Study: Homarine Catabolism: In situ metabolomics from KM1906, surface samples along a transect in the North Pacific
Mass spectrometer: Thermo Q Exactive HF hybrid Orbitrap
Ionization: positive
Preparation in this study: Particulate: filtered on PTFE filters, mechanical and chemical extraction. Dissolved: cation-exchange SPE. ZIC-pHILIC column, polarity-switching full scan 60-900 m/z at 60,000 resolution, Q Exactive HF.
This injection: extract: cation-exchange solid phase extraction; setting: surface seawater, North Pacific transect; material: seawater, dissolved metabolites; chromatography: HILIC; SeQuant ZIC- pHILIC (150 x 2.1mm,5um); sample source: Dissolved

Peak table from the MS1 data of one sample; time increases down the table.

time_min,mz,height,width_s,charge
8.44,313.176,2.1e4,15,-
8.44,132.066,2.0e4,23,-
8.44,185.165,2.0e4,47,-
8.44,161.056,1.8e4,17,-
8.44,117.066,1.8e4,23,-
8.45,265.177,9.0e4,67,-
8.45,156.052,5.4e4,20,-
8.45,156.038,3.1e4,14,-
8.45,142.050,2.7e4,21,-
8.45,708.512,2.0e4,8,-
8.45,144.065,1.9e4,58,-
8.45,89.060,1.8e4,15,-
8.45,167.082,1.7e4,15,-
8.47,154.057,8.5e4,20,-
8.47,169.050,3.3e4,16,-
8.47,258.076,2.7e4,37,-
8.47,174.039,2.3e4,25,-
8.47,318.028,1.7e4,4,-
8.47,122.060,1.7e4,8,-
8.47,261.144,1.7e4,32,-
8.48,152.057,1.4e5,20,-
8.48,148.097,6.5e4,32,-
8.48,220.134,5.7e4,76,-
8.48,193.010,5.0e4,24,-
8.48,170.045,3.2e4,10,-
8.48,237.153,2.8e4,21,-
8.48,196.072,2.2e4,19,-
8.48,95.019,2.0e4,158,-
8.50,162.059,7.8e4,20,-
8.50,138.028,5.4e4,18,-
8.50,218.063,4.7e4,19,-
8.50,285.145,4.6e4,13,-
8.50,294.076,4.3e4,28,-
8.50,276.128,3.2e4,10,-
8.50,288.290,2.9e4,45,-
8.50,164.136,2.8e4,42,-
8.50,153.066,2.4e4,14,-
8.50,196.081,2.3e4,25,-
8.50,224.071,2.1e4,10,-
8.50,242.045,1.8e4,12,-
